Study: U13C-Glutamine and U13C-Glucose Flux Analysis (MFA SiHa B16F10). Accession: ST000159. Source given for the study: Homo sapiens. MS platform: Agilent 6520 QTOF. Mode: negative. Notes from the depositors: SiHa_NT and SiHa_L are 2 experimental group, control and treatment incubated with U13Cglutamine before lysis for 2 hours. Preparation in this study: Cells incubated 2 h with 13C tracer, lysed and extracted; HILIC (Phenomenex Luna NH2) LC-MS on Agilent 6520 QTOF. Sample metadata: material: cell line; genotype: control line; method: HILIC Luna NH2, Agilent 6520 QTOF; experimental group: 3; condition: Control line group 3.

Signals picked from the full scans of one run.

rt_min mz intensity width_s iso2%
3.36 227.029 1.9e3 9 -
3.36 208.070 1.6e3 49 -
3.36 388.253 1.2e3 16 -
3.36 298.152 1.1e3 16 -
3.40 366.024 1.3e3 16 -
3.40 849.559 1.1e3 33 -
3.41 785.531 2.9e3 23 -
3.41 345.131 1.8e3 12 -
3.41 811.541 1.7e3 26 -
3.41 692.462 1.0e3 27 -
3.43 735.495 1.5e3 12 -
3.43 187.088 1.1e3 15 -
3.43 245.041 1.1e3 6 -
3.45 967.603 1.4e3 23 -
3.45 323.020 1.1e3 61 -
3.45 731.499 1.1e3 10 -
3.46 812.544 2.4e3 23 -
3.46 245.094 1.7e3 20 -
3.46 85.030 1.4e3 72 -
3.48 699.492 2.3e3 15 -
3.48 364.976 1.8e3 50 -
3.48 370.136 1.1e3 11 -
3.48 826.557 1.0e3 18 -
3.50 152.001 2.6e3 80 -
3.50 151.060 2.4e3 49 -
3.50 321.216 1.1e3 14 -
3.51 227.031 2.0e3 74 -
3.51 370.131 1.2e3 18 -
3.51 696.478 1.0e3 20 -
3.53 283.104 3.2e3 19 -
3.53 507.302 1.7e3 20 -
3.53 195.067 1.2e3 9 -
3.53 767.523 1.1e3 16 -
3.55 345.128 2.6e3 54 -
3.55 826.563 1.2e3 34 -
3.55 255.087 1.2e3 47 -
3.55 700.502 1.1e3 17 -
3.56 778.547 2.1e3 20 -
3.56 694.472 1.9e3 26 -
3.56 710.476 1.4e3 29 -
